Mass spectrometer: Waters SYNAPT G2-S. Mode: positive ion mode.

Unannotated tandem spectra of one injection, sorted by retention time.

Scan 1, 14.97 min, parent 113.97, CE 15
[66.93] 811; [70.60] 165; [80.27] 999

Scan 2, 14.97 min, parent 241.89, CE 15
[72.94] 460; [89.04] 359; [113.97] 397; [115.98] 422; [125.89] 640; [133.42] 999; [133.92] 282; [137.89] 295; [140.88] 756; [140.90] 512; [172.87] 295; [174.87] 576; [184.27] 346; [187.07] 295; [196.89] 320; [200.87] 487; [212.83] 448; [214.82] 576

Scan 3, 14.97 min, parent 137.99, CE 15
[66.70] 795; [74.62] 367; [96.96] 938; [97.96] 306; [98.97] 979; [100.94] 428; [118.02] 999

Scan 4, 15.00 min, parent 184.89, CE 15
[56.76] 599; [87.01] 328; [96.97] 999; [144.93] 271
